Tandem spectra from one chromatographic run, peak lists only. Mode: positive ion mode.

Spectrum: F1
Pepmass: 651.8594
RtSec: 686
mass: [52.0672, 135.0063, 158.9684, 200.9498, 226.9525, 233.9198, 243.9416, 244.9248, 256.9574, 270.9850, 271.9796, 277.1403, 310.9033, 320.8812, 354.9067, 372.2397, 437.3363, 465.2747, 557.7947, 641.7901, 648.3408, 648.6297]
intensity: [199, 130, 214, 155, 999, 140, 290, 111, 116, 130, 140, 116, 118, 116, 135, 123, 128, 118, 113, 116, 128, 133]

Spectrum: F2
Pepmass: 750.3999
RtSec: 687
mass: [158.9632, 177.0965, 216.9248, 226.9529, 283.0149, 297.2855, 342.8737, 354.3065, 362.9279, 406.9474, 451.1902, 475.2647, 475.9504, 481.1660, 540.9180, 569.9150, 682.7981, 709.3848, 710.3837, 711.3816, 712.3846, 734.5989]
intensity: [265, 150, 145, 615, 127, 140, 143, 131, 147, 191, 127, 134, 161, 138, 159, 129, 131, 999, 582, 709, 200, 134]

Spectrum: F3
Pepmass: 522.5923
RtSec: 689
mass: [123.0439, 158.9698, 175.9569, 184.8901, 203.9056, 226.9564, 230.9732, 234.9921, 251.1238, 252.8741, 259.1342, 270.3127, 298.9178, 318.8768, 320.9842, 385.1858, 458.3841, 490.2980, 520.4670, 520.5724, 520.6039, 522.5944]
intensity: [111, 96, 119, 89, 102, 96, 124, 82, 106, 104, 115, 91, 100, 122, 104, 93, 126, 111, 111, 248, 93, 999]

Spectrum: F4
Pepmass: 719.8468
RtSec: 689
mass: [153.0490, 175.0342, 226.9534, 227.9526, 242.8514, 242.9313, 243.9379, 265.9704, 288.1234, 294.9379, 362.9339, 366.8945, 379.9154, 383.1652, 395.8751, 420.8862, 430.9295, 486.3971, 534.8348, 648.5509, 717.5960, 717.6691]
intensity: [176, 170, 999, 232, 198, 327, 308, 182, 185, 302, 179, 163, 324, 166, 173, 214, 166, 226, 160, 198, 166, 166]

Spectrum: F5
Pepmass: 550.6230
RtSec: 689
mass: [80.0895, 150.1283, 158.9644, 162.9363, 174.9657, 183.0976, 202.9887, 226.9561, 227.9616, 239.9665, 255.0879, 265.9672, 268.9550, 283.1087, 298.3469, 336.1924, 419.3252, 449.2733, 515.4893, 525.1905, 548.3772, 550.6265]
intensity: [134, 111, 250, 95, 114, 123, 89, 102, 150, 100, 95, 118, 123, 86, 79, 141, 132, 86, 129, 79, 77, 999]

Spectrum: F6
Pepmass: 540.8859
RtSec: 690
mass: [124.0417, 129.9853, 131.9918, 132.9837, 135.0040, 158.9668, 176.1500, 197.9749, 200.9524, 216.9270, 226.9556, 250.1727, 268.9423, 269.0435, 336.9195, 439.2112, 465.2104, 477.2460, 492.5487, 537.6099, 538.5805, 539.3466]
intensity: [106, 122, 76, 103, 386, 227, 69, 76, 999, 122, 152, 85, 83, 96, 101, 92, 78, 101, 119, 135, 108, 83]

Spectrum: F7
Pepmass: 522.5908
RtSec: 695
mass: [125.0590, 127.0768, 158.9691, 190.9247, 200.9498, 217.9335, 221.1122, 226.9504, 251.1242, 252.8808, 265.9676, 278.2347, 317.1313, 385.1747, 387.1849, 393.1917, 414.2674, 503.3534, 519.3746, 520.6031, 522.5964]
intensity: [79, 50, 125, 88, 90, 112, 114, 99, 66, 64, 132, 59, 75, 81, 83, 83, 62, 62, 81, 55, 999]

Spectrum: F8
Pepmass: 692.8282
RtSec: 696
mass: [135.0222, 158.9758, 200.9534, 216.9250, 226.9507, 228.9571, 242.9567, 270.9789, 284.9264, 325.2696, 351.0361, 352.9015, 354.8947, 362.9208, 363.2742, 397.3254, 404.9183, 420.8871, 421.2506, 423.0620, 431.9086, 690.2388]
intensity: [151, 164, 240, 136, 999, 139, 141, 250, 124, 139, 161, 223, 186, 394, 126, 136, 131, 129, 126, 139, 151, 149]

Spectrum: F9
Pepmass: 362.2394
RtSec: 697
mass: [90.9758, 123.0769, 158.9655, 161.0946, 226.9494, 230.0546, 231.0607, 232.0601, 240.0557, 242.0579, 275.2016, 314.1569, 344.2088, 362.2412]
intensity: [180, 88, 548, 117, 258, 97, 86, 44, 183, 77, 103, 79, 99, 999]

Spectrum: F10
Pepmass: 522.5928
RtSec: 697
mass: [226.9499, 227.9613, 238.9162, 243.9472, 250.8808, 251.1141, 252.1559, 252.9688, 257.1068, 297.1721, 331.0956, 371.1568, 385.1855, 391.2082, 397.2063, 413.2260, 455.3253, 459.3045, 519.3503, 520.4438, 520.5831, 522.5953]
intensity: [77, 90, 87, 125, 121, 83, 119, 121, 85, 90, 129, 98, 119, 98, 125, 81, 92, 104, 98, 112, 202, 999]

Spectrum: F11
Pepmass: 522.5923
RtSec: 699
mass: [137.0791, 158.9637, 184.9768, 200.9552, 215.0986, 226.9472, 232.9225, 249.1002, 298.3470, 298.9135, 317.1273, 323.1772, 365.2269, 385.1898, 385.2328, 386.2061, 387.1727, 395.2142, 457.3239, 461.3803, 482.3982, 522.5947]
intensity: [56, 59, 45, 55, 62, 58, 57, 59, 64, 59, 48, 57, 48, 88, 50, 46, 57, 45, 55, 80, 66, 999]

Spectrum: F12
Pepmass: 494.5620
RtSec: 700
mass: [156.9488, 158.9665, 197.9758, 216.9240, 220.9342, 221.8492, 237.1109, 237.1508, 242.2965, 243.9505, 249.1597, 288.9786, 298.9107, 307.1209, 318.7879, 326.8617, 357.1494, 393.2896, 408.7721, 431.1976, 492.3270, 494.5639]
intensity: [107, 169, 78, 110, 71, 50, 76, 66, 62, 64, 92, 78, 53, 57, 59, 68, 57, 62, 96, 46, 66, 999]

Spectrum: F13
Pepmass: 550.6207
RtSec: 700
mass: [135.0061, 155.1910, 158.9638, 158.9823, 190.9243, 192.9177, 217.9478, 273.1553, 277.1563, 287.2019, 354.2090, 398.2265, 426.1830, 435.2861, 470.2927, 481.2664, 542.5994, 546.2632, 547.3522, 548.5774, 550.6271]
intensity: [73, 75, 241, 116, 100, 143, 79, 116, 100, 75, 77, 102, 111, 98, 36, 89, 45, 91, 79, 129, 999]

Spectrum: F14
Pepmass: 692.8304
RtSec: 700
mass: [140.9624, 150.9780, 158.9676, 185.0795, 200.9501, 216.9241, 218.9216, 226.9538, 265.9723, 269.1377, 270.9757, 310.9308, 339.2241, 352.9059, 353.9245, 359.0045, 419.0642, 420.8882, 430.9083, 531.4985, 618.7570, 690.4849]
intensity: [209, 194, 254, 164, 554, 333, 312, 999, 160, 154, 372, 206, 227, 406, 166, 188, 154, 164, 194, 154, 160, 164]

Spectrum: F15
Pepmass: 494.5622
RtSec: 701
mass: [123.1188, 135.0059, 136.0717, 167.9945, 183.0677, 184.8925, 207.1407, 226.9527, 233.0858, 244.0808, 252.8705, 254.8968, 318.8110, 333.1119, 356.9294, 357.1528, 358.1448, 363.8089, 382.1992, 490.7910, 492.3233, 494.5637]
intensity: [67, 87, 105, 62, 75, 87, 82, 88, 67, 61, 70, 67, 88, 61, 87, 139, 95, 72, 84, 84, 93, 999]

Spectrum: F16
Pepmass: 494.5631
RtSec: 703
mass: [129.0515, 135.0023, 139.0665, 155.0990, 158.9645, 168.0228, 194.0967, 218.9180, 226.9542, 237.1534, 269.2939, 270.3171, 274.1062, 305.2365, 316.8183, 357.1487, 363.1447, 389.1949, 409.7779, 429.1825, 460.4434, 494.5657]
intensity: [81, 73, 69, 77, 134, 86, 76, 95, 79, 87, 90, 73, 66, 90, 98, 90, 92, 103, 68, 73, 76, 999]

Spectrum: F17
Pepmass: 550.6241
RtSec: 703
mass: [135.0035, 147.0012, 150.1279, 196.9965, 233.1221, 255.0968, 287.1744, 298.9034, 307.1930, 347.0684, 389.2263, 412.2430, 413.2579, 436.3406, 461.3577, 505.3270, 511.3891, 524.2092, 547.4210, 548.3600, 548.5764, 550.6257]
intensity: [301, 169, 119, 117, 106, 109, 153, 119, 132, 184, 132, 104, 122, 153, 117, 143, 166, 117, 125, 169, 109, 999]

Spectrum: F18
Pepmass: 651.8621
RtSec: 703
mass: [107.9701, 135.0001, 158.9646, 174.9390, 200.9531, 226.9510, 227.9731, 241.9276, 242.9254, 243.9398, 265.9082, 267.9729, 291.1949, 305.0313, 310.9232, 322.1897, 336.9328, 380.9542, 404.9258, 469.1747, 649.5958, 649.9357]
intensity: [170, 158, 204, 186, 158, 999, 223, 173, 148, 461, 164, 170, 158, 195, 164, 170, 167, 164, 164, 204, 186, 216]

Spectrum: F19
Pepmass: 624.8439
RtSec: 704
mass: [112.0086, 150.1497, 152.0726, 158.9629, 200.9533, 205.0917, 216.9277, 226.9516, 226.9853, 227.9620, 268.9345, 269.9537, 283.9623, 286.9549, 287.0088, 297.2812, 336.9304, 340.3530, 354.8938, 430.9196, 538.8217, 555.3929]
intensity: [101, 108, 104, 192, 153, 104, 356, 999, 113, 115, 113, 113, 97, 97, 101, 106, 155, 156, 110, 97, 108, 101]

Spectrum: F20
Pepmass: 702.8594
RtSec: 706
mass: [90.9766, 97.0799, 104.0868, 158.9619, 200.9545, 201.9517, 207.1347, 212.0963, 226.9529, 227.9542, 228.9596, 265.1783, 277.1822, 294.9380, 358.1481, 362.9226, 371.1561, 429.0421, 429.3596, 430.9121, 602.4781, 699.0073]
intensity: [45, 62, 54, 207, 51, 52, 63, 53, 999, 150, 54, 45, 51, 190, 64, 234, 51, 48, 45, 136, 47, 51]

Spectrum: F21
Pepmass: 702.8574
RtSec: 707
mass: [153.0561, 158.9657, 216.9262, 226.9529, 227.9551, 229.9546, 232.9187, 279.9193, 294.9377, 307.1658, 336.9658, 352.8913, 362.9232, 429.1661, 430.9124, 459.9184, 487.9072, 567.9157, 595.2028, 650.8240, 676.8557, 699.5710]
intensity: [74, 207, 108, 999, 100, 52, 50, 61, 285, 48, 72, 57, 140, 55, 116, 51, 55, 83, 49, 54, 59, 63]

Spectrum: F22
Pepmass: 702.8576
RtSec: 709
mass: [158.9637, 226.9519, 227.9526, 228.9568, 257.0363, 293.1578, 294.9381, 342.8694, 362.9246, 382.8996, 391.1763, 393.2810, 430.9095, 430.9338, 498.8922, 514.8378, 615.1623, 683.6189]
intensity: [90, 999, 56, 44, 49, 47, 224, 47, 232, 42, 41, 43, 50, 94, 50, 42, 41, 42]

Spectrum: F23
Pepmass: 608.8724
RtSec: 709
mass: [135.0036, 147.0639, 158.9627, 184.9790, 200.9538, 201.9547, 226.9496, 227.9581, 256.2393, 258.9159, 268.9505, 271.9754, 276.9439, 336.9243, 345.9830, 404.9153, 407.2599, 408.9887, 436.0664, 481.3006, 494.9749, 605.3900]
intensity: [100, 102, 81, 124, 999, 90, 175, 75, 87, 79, 77, 108, 122, 159, 100, 112, 90, 83, 81, 112, 134, 112]

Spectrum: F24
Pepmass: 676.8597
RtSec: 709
mass: [107.9639, 135.0019, 158.9657, 162.9512, 200.9536, 202.9515, 212.2704, 226.9537, 265.9660, 266.9672, 270.9767, 271.1620, 307.9371, 336.9274, 337.9464, 379.9069, 384.8961, 404.9181, 409.3712, 463.8876, 471.8513, 515.9086]
intensity: [129, 129, 296, 166, 999, 129, 134, 259, 129, 142, 408, 149, 169, 348, 154, 157, 134, 311, 147, 159, 144, 142]

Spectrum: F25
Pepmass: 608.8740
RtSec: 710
mass: [90.9767, 107.9660, 129.9847, 135.0062, 158.9646, 167.0311, 200.9516, 201.9972, 225.0947, 226.9530, 265.9658, 268.9408, 270.9769, 273.0728, 307.1484, 311.9348, 336.9315, 361.2133, 393.2930, 489.4339, 563.3483, 567.3611]
intensity: [131, 113, 107, 144, 126, 134, 999, 139, 131, 367, 155, 139, 163, 136, 118, 139, 134, 142, 118, 123, 134, 113]

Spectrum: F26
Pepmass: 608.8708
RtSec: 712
mass: [90.9729, 129.9870, 135.0018, 150.1304, 158.9682, 200.9535, 226.9541, 228.9539, 237.1168, 240.8888, 265.9593, 266.9803, 267.9633, 268.9480, 270.9762, 336.9276, 359.1247, 385.2867, 406.3008, 538.8179, 574.5798, 605.3790]
intensity: [93, 119, 103, 163, 163, 999, 334, 96, 142, 154, 222, 100, 96, 112, 86, 357, 126, 98, 126, 121, 89, 82]

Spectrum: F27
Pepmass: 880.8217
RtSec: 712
mass: [216.0946, 217.1047, 218.1121, 226.9543, 242.9317, 270.9852, 294.9393, 336.9240, 362.9276, 404.9141, 430.9103, 472.9023, 474.9301, 505.8464, 540.8908, 542.9329, 621.8939, 636.4249, 651.8713, 685.4220, 686.4456, 787.8400]
intensity: [127, 999, 106, 169, 99, 109, 115, 146, 143, 178, 148, 180, 146, 118, 196, 164, 97, 107, 111, 178, 125, 100]

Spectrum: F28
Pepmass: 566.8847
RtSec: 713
mass: [158.9622, 159.9674, 161.0174, 176.9693, 177.0884, 204.0645, 226.9524, 227.0098, 227.8742, 227.9567, 228.9600, 233.0889, 294.9332, 295.9348, 297.9857, 325.1654, 362.9271, 366.9016, 371.1682, 506.3346, 554.3346, 565.2585]
intensity: [392, 58, 51, 69, 57, 60, 999, 89, 56, 166, 50, 58, 78, 73, 46, 85, 56, 52, 64, 47, 57, 67]

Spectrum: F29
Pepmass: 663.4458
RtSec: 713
mass: [200.9556, 226.9489, 332.1901, 383.1375, 394.1461, 404.9198, 415.3404, 422.9267, 439.2069, 440.2135, 495.1434, 495.2665, 495.5864, 496.2654, 497.2754, 551.3297, 552.3304, 605.4527, 607.3884, 608.3872, 609.4070, 663.4469]
intensity: [111, 159, 123, 123, 113, 140, 111, 105, 165, 121, 155, 541, 113, 364, 146, 999, 466, 117, 972, 995, 132, 295]

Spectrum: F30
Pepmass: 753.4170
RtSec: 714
mass: [129.9938, 158.9633, 216.9273, 226.9499, 276.1564, 346.8499, 366.9016, 392.2991, 393.8972, 394.8813, 413.2622, 432.9139, 481.1960, 523.8542, 617.9893, 683.9055, 685.4341, 686.4377, 686.7553, 687.4536, 710.3907, 750.4547]
intensity: [54, 71, 61, 109, 57, 60, 67, 59, 58, 65, 59, 54, 70, 54, 59, 59, 999, 543, 59, 204, 130, 57]

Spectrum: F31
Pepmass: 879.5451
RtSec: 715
mass: [158.9653, 200.9536, 215.1391, 216.1268, 216.1737, 216.9220, 217.1054, 218.1116, 226.9543, 268.9383, 336.9280, 353.9091, 362.9243, 404.9140, 438.8721, 483.9284, 498.7191, 498.9039, 514.8832, 608.8978, 718.8467, 786.8350]
intensity: [116, 124, 80, 68, 73, 82, 999, 93, 141, 64, 156, 60, 91, 154, 75, 59, 72, 63, 71, 60, 62, 121]

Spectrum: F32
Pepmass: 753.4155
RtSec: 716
mass: [158.9612, 200.9574, 226.9535, 242.9254, 243.9377, 285.1411, 288.1060, 290.1229, 345.2024, 378.9069, 447.9236, 514.4271, 614.8564, 618.5779, 667.8406, 669.7346, 685.4306, 686.4337, 687.4366, 709.3776, 710.3915, 727.4628]
intensity: [128, 175, 276, 119, 106, 106, 126, 104, 113, 124, 117, 106, 106, 115, 141, 119, 999, 469, 500, 172, 199, 144]

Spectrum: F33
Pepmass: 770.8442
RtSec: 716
mass: [108.0777, 135.0013, 158.9641, 189.0478, 226.9532, 227.9558, 248.2146, 259.9128, 270.9786, 294.9421, 336.9366, 362.9257, 363.9460, 364.9245, 396.8649, 430.9175, 432.9036, 498.9001, 567.1809, 624.8601, 685.4424, 758.6874]
intensity: [84, 127, 163, 97, 999, 147, 100, 100, 163, 380, 82, 510, 82, 115, 107, 442, 95, 236, 90, 88, 192, 107]

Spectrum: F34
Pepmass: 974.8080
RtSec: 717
mass: [158.9673, 226.9525, 313.1878, 333.8646, 360.0346, 362.9211, 430.9182, 431.9212, 472.9048, 498.8996, 509.9778, 566.8845, 568.8940, 634.8802, 636.8024, 702.8594, 757.3078, 770.8536, 770.9896, 771.8409, 838.8527, 874.7952]
intensity: [218, 999, 133, 181, 163, 210, 464, 165, 160, 405, 160, 613, 184, 181, 152, 197, 144, 168, 139, 133, 139, 139]

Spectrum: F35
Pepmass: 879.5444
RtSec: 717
mass: [158.9659, 200.9539, 213.1124, 214.1072, 214.2587, 215.0809, 215.1306, 217.1053, 218.1143, 218.9155, 226.9477, 270.9796, 328.1511, 336.9290, 406.9530, 413.8819, 431.9129, 470.8065, 472.2239, 472.9048, 540.8931, 541.8997]
intensity: [252, 278, 127, 125, 131, 108, 110, 999, 189, 110, 212, 129, 115, 165, 121, 108, 112, 138, 129, 405, 280, 115]

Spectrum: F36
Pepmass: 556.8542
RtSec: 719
mass: [90.9749, 129.9917, 135.0062, 136.1184, 147.0015, 148.9358, 158.9824, 197.9703, 200.9514, 214.9614, 216.9250, 218.9277, 221.9264, 226.9576, 249.1096, 265.9575, 314.0797, 353.9210, 367.9169, 554.3964, 554.8838, 555.3527]
intensity: [542, 419, 571, 447, 409, 485, 390, 504, 504, 438, 999, 590, 457, 771, 390, 533, 542, 523, 485, 409, 514, 523]

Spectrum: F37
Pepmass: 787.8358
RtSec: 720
mass: [122.0938, 158.9608, 200.9551, 217.0820, 226.9519, 227.9516, 242.9258, 243.9450, 294.9439, 319.0616, 362.9196, 378.9126, 382.3086, 413.2587, 420.9159, 446.9082, 473.1845, 530.8518, 650.0993, 670.5806, 731.4994, 785.7254]
intensity: [223, 254, 395, 192, 999, 209, 203, 275, 364, 240, 381, 223, 227, 206, 233, 302, 220, 196, 213, 216, 264, 216]

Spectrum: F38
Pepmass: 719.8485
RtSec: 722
mass: [134.9969, 135.1518, 158.9653, 226.9519, 242.9306, 243.9438, 294.9382, 309.9841, 310.9310, 311.9178, 336.2508, 343.0765, 388.8425, 421.9005, 430.9174, 462.8732, 472.8902, 514.8749, 550.4903, 595.1504, 717.5455, 717.6486]
intensity: [154, 148, 336, 999, 135, 258, 268, 120, 120, 122, 125, 148, 120, 291, 148, 140, 143, 161, 138, 120, 138, 146]

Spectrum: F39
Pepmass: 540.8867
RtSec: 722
mass: [107.9701, 129.9870, 132.9833, 135.0015, 158.9688, 181.0912, 200.9528, 202.9913, 203.0678, 208.9376, 268.0578, 268.9742, 270.9790, 275.0858, 282.2684, 317.9104, 330.8927, 337.0573, 402.9741, 409.0855, 479.2292, 538.6517]
intensity: [97, 114, 99, 314, 198, 118, 999, 84, 101, 97, 99, 107, 141, 95, 91, 95, 91, 91, 86, 93, 118, 103]

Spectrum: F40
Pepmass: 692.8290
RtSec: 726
mass: [90.9806, 135.0108, 158.9596, 200.9488, 216.9235, 218.9214, 226.9520, 243.9412, 286.9086, 294.9379, 336.9264, 352.8950, 353.2846, 354.8965, 362.9229, 393.2699, 418.9380, 424.6561, 430.9155, 523.4816, 634.4493, 646.5320]
intensity: [165, 162, 239, 200, 443, 149, 999, 246, 200, 178, 304, 356, 168, 139, 346, 139, 204, 165, 168, 145, 142, 171]

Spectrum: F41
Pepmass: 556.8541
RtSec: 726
mass: [158.9657, 182.9711, 199.1340, 200.9556, 216.9230, 218.9201, 223.0930, 226.9526, 265.9607, 290.9952, 295.1517, 314.1889, 366.9135, 374.0344, 404.9266, 407.1322, 442.1726, 530.8519, 554.2650, 554.3165, 554.3680, 554.8899]
intensity: [262, 184, 158, 331, 302, 265, 124, 999, 153, 135, 167, 132, 199, 130, 124, 121, 124, 158, 147, 141, 150, 147]

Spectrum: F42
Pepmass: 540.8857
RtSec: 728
mass: [132.9626, 135.0023, 158.9719, 181.0805, 200.9528, 201.9568, 202.9984, 226.9588, 230.9275, 241.0556, 246.1840, 266.9836, 269.8430, 270.9788, 271.0095, 282.2718, 285.1378, 405.1623, 451.2573, 454.2088, 499.3280, 538.5844]
intensity: [103, 170, 125, 95, 999, 320, 133, 105, 116, 99, 116, 92, 90, 331, 118, 101, 95, 86, 86, 101, 84, 90]

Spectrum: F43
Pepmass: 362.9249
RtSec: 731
mass: [90.9769, 123.0794, 137.0559, 149.1161, 150.1260, 158.9670, 163.1347, 179.1420, 182.0921, 191.0704, 215.0346, 226.9512, 230.0599, 232.0543, 240.0562, 242.0584, 261.1921, 268.2997, 321.1379, 324.3664, 346.1470, 361.3392]
intensity: [298, 522, 328, 395, 358, 873, 373, 880, 328, 313, 373, 999, 746, 403, 649, 388, 254, 433, 470, 276, 313, 350]

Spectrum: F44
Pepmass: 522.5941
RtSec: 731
mass: [135.0017, 151.0785, 175.0370, 184.9761, 190.9191, 200.9554, 205.0727, 247.9207, 250.1474, 271.3136, 273.0571, 273.9984, 283.0789, 284.3091, 319.1118, 360.9496, 385.1687, 391.1972, 392.0834, 479.0867, 520.5778, 522.5977]
intensity: [53, 63, 51, 62, 52, 60, 48, 52, 57, 46, 65, 64, 51, 67, 81, 46, 53, 53, 75, 70, 106, 999]

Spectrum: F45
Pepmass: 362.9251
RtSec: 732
mass: [90.9759, 122.9776, 149.0280, 149.1179, 150.1281, 158.9632, 159.9650, 179.1420, 181.0807, 192.1748, 226.9512, 230.0573, 231.0699, 232.0612, 234.7601, 240.0526, 242.0509, 317.1483, 320.9803, 361.1801, 361.2137, 361.2780]
intensity: [225, 203, 191, 207, 225, 999, 139, 237, 180, 154, 466, 338, 139, 357, 113, 143, 222, 120, 116, 191, 146, 180]

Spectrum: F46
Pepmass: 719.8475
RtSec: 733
mass: [158.9644, 174.9560, 200.9483, 219.1658, 226.9485, 227.9494, 243.9431, 270.9713, 294.9355, 310.9322, 311.9243, 353.9110, 378.9112, 379.9027, 393.3013, 404.9143, 410.8589, 420.8912, 435.1946, 449.1801, 513.2863, 530.9112]
intensity: [164, 333, 226, 152, 999, 140, 170, 190, 321, 256, 238, 164, 196, 158, 152, 280, 143, 143, 140, 170, 155, 164]

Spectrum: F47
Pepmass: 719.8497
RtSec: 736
mass: [200.9588, 226.9540, 242.9236, 243.9400, 244.9312, 244.9696, 294.9412, 310.9240, 311.9463, 336.9340, 357.3441, 362.3007, 362.9243, 364.1744, 380.1099, 381.0922, 401.9412, 405.3558, 450.9543, 514.9043, 682.8304, 717.5495]
intensity: [209, 999, 500, 322, 183, 187, 183, 149, 145, 243, 149, 174, 171, 171, 174, 168, 202, 149, 164, 180, 152, 164]

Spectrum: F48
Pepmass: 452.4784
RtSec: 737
mass: [123.0484, 150.1308, 158.9649, 182.9604, 190.1608, 197.0781, 200.2001, 228.2262, 250.8812, 256.9030, 311.0328, 315.1812, 317.2068, 317.3188, 321.0877, 330.2421, 338.3343, 343.1209, 345.2476, 385.1749, 413.2792, 452.4800]
intensity: [100, 85, 87, 102, 100, 112, 81, 43, 114, 45, 116, 88, 122, 47, 88, 81, 87, 102, 87, 100, 73, 999]

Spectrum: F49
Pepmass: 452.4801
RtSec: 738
mass: [158.9648, 163.0353, 177.1124, 191.9321, 200.2018, 200.9720, 228.2380, 229.2403, 242.0518, 256.2938, 271.3165, 275.1654, 279.1445, 318.2302, 320.1217, 320.9983, 321.1302, 393.3093, 407.2324, 413.2626, 450.2691, 452.4849]
intensity: [94, 103, 145, 99, 99, 133, 110, 94, 78, 103, 83, 87, 85, 117, 67, 60, 106, 62, 71, 122, 115, 999]

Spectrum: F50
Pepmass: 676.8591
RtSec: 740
mass: [200.9531, 201.9521, 218.9229, 226.9506, 242.9133, 245.1517, 268.0123, 270.9821, 296.9423, 336.9282, 337.9203, 338.9674, 362.9342, 393.2869, 404.9241, 417.1351, 430.9330, 446.8927, 447.9156, 495.2986, 598.8406, 628.4177]
intensity: [999, 132, 137, 231, 111, 108, 115, 160, 111, 375, 125, 146, 120, 167, 106, 108, 120, 151, 115, 118, 118, 127]

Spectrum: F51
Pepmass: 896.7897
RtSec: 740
mass: [158.9633, 189.0917, 216.9305, 217.1111, 226.9529, 242.9240, 270.9854, 294.9413, 352.8868, 352.9125, 362.9298, 362.9434, 362.9525, 397.2103, 420.8859, 486.9059, 488.8633, 490.9059, 491.7881, 556.8336, 676.8705, 830.5164]
intensity: [306, 161, 190, 201, 999, 258, 209, 159, 241, 159, 235, 150, 289, 144, 260, 153, 229, 161, 156, 249, 195, 150]

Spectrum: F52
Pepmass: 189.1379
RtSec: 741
mass: [91.0508, 131.0671, 133.0706, 134.0968, 135.1016, 147.0859, 148.1122, 149.1196, 158.0952, 159.0916, 164.9927, 173.1094, 174.1273, 175.1253, 189.1364]
intensity: [103, 112, 127, 999, 131, 95, 174, 825, 99, 135, 112, 67, 114, 107, 146]

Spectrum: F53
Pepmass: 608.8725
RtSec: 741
mass: [129.9939, 135.0037, 136.0022, 158.9712, 189.1383, 197.9841, 200.9534, 202.9536, 203.0652, 204.9640, 226.9525, 267.0651, 268.9711, 270.9778, 272.9809, 282.2787, 284.2952, 336.9269, 379.9384, 499.4575, 521.2933, 607.3643]
intensity: [144, 121, 90, 90, 88, 107, 999, 94, 115, 117, 253, 105, 119, 387, 96, 138, 109, 237, 94, 101, 103, 124]

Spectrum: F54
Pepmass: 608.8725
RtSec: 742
mass: [129.9917, 165.0644, 193.0836, 199.8620, 200.9549, 226.9517, 265.9594, 269.9938, 270.9796, 323.3023, 336.9273, 336.9956, 337.9194, 338.9273, 362.9292, 404.9100, 413.2814, 469.9260, 472.9001, 472.9394, 540.9041, 543.4343]
intensity: [126, 119, 121, 144, 669, 471, 207, 115, 391, 130, 999, 108, 225, 112, 115, 303, 105, 110, 204, 173, 137, 108]

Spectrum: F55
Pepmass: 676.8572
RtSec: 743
mass: [107.9703, 129.9848, 132.9857, 135.0021, 200.9526, 226.9526, 265.9685, 268.9507, 270.9758, 294.9500, 329.2372, 336.9277, 339.0043, 347.1877, 348.2825, 352.8957, 362.9330, 393.3070, 441.2858, 474.9611, 640.9574, 642.3942]
intensity: [191, 115, 127, 246, 999, 363, 198, 110, 239, 127, 120, 433, 146, 148, 112, 117, 143, 112, 117, 117, 127, 115]

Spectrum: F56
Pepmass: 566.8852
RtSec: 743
mass: [158.9645, 159.9677, 175.9518, 184.8902, 226.9522, 227.9595, 227.9828, 228.9562, 251.1335, 275.9355, 282.3059, 294.9420, 362.9203, 364.1629, 366.1556, 366.9176, 385.1861, 431.1816, 431.2147, 457.3071, 510.3470, 564.4083]
intensity: [443, 44, 44, 58, 999, 48, 46, 61, 47, 47, 44, 224, 49, 45, 44, 46, 47, 47, 54, 60, 48, 45]

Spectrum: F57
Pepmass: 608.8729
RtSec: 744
mass: [71.9792, 132.9904, 135.0021, 158.9646, 159.9627, 174.9527, 200.9538, 226.9527, 229.8949, 246.1440, 265.9782, 270.9808, 271.9860, 277.1103, 295.9491, 336.9323, 337.1348, 337.1677, 339.1659, 362.9316, 389.0666, 606.3994]
intensity: [89, 107, 189, 117, 74, 79, 999, 294, 95, 98, 93, 191, 77, 75, 102, 226, 117, 77, 88, 82, 84, 77]

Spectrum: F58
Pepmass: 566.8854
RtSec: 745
mass: [135.0015, 158.9653, 161.0198, 193.0864, 222.0805, 226.9532, 227.9521, 229.0084, 264.1430, 282.2889, 294.9414, 362.9089, 429.3401, 565.3585]
intensity: [47, 370, 40, 54, 48, 999, 40, 43, 42, 44, 121, 42, 44, 102]

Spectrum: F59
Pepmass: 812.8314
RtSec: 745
mass: [150.1288, 158.9648, 200.9551, 216.9178, 226.9497, 242.9289, 243.9412, 362.9221, 404.9115, 406.9433, 408.9653, 430.9126, 472.9016, 473.8428, 540.8896, 566.8501, 608.8759, 676.8553, 677.2141, 677.8668, 744.4814, 808.6393]
intensity: [999, 137, 104, 117, 164, 100, 98, 278, 311, 102, 100, 170, 428, 106, 334, 115, 135, 150, 117, 123, 113, 135]

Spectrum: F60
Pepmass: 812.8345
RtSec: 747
mass: [150.1283, 226.9535, 242.9315, 265.9601, 336.9211, 337.9381, 380.9432, 401.9325, 404.9200, 430.9113, 472.8969, 474.9427, 537.9024, 540.8842, 541.8868, 608.8781, 610.9441, 647.0317, 676.8507, 746.4686, 802.7852, 809.6736]
intensity: [999, 264, 135, 133, 144, 112, 116, 118, 236, 153, 148, 129, 114, 213, 114, 183, 118, 125, 127, 133, 110, 170]

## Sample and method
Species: Acropora yongei
MS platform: maXis
Preparation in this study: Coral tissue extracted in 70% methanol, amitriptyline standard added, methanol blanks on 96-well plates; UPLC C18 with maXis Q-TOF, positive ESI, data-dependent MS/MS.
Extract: 70% methanol
Method: C18 UPLC, positive ESI, maXis Q-TOF
Material: coral tissue extract
Title: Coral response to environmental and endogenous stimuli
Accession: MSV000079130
